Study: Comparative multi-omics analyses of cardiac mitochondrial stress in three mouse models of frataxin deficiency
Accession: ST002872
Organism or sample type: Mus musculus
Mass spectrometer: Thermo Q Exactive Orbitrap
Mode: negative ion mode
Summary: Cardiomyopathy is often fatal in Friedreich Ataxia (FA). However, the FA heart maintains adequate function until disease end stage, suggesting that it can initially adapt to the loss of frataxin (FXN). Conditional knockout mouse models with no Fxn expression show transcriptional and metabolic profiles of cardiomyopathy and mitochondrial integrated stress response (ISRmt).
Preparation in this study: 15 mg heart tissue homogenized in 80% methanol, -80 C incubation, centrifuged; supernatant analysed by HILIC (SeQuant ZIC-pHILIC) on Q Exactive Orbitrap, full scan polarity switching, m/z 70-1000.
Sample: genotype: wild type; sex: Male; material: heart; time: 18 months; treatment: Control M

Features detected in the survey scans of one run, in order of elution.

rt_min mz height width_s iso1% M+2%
14.57 197.057 1.8e4 289 - -
14.59 117.056 7.7e4 301 - -
14.59 98.966 4.5e4 72 - -
14.59 314.876 4.3e4 13 - -
14.59 336.868 4.3e4 21 - -
14.59 218.944 4.0e4 14 - -
14.59 238.891 3.6e4 16 - -
14.59 177.048 2.8e4 92 - -
14.59 455.964 2.2e4 11 - -
14.59 292.895 2.2e4 9 - -
14.59 254.894 2.1e4 10 - -
14.59 156.939 1.9e4 12 - -
14.59 72.009 1.9e4 228 - -
14.59 312.894 1.7e4 16 - -
14.59 232.883 1.7e4 8 - -
14.59 158.127 1.7e4 192 - -
14.59 187.015 1.4e4 16 - -
14.61 196.885 1.2e5 17 - -
14.61 254.949 3.5e4 21 - -
14.61 135.895 2.1e4 58 - -
14.61 195.041 2.1e4 218 - -
14.61 162.077 1.9e4 69 - -
14.61 125.900 1.9e4 110 - -
14.61 388.065 1.7e4 13 - -
14.61 197.885 1.7e4 12 - -
14.63 442.017 7.6e4 29 - -
14.63 178.963 6.8e4 21 - -
14.63 232.010 6.2e4 22 - -
14.63 200.945 5.6e4 22 - -
14.63 288.987 4.2e4 18 - -
14.63 163.004 2.9e4 213 - -
14.63 149.036 2.3e4 231 - -
14.63 177.034 2.2e4 19 - -
14.63 357.998 2.2e4 15 - -
14.63 119.039 2.1e4 223 - -
14.63 119.025 1.9e4 40 - -
14.63 132.057 1.5e4 21 - -
14.66 216.918 1.1e5 24 - -
14.66 604.070 5.6e4 15 - -
14.66 238.901 3.2e4 17 - -
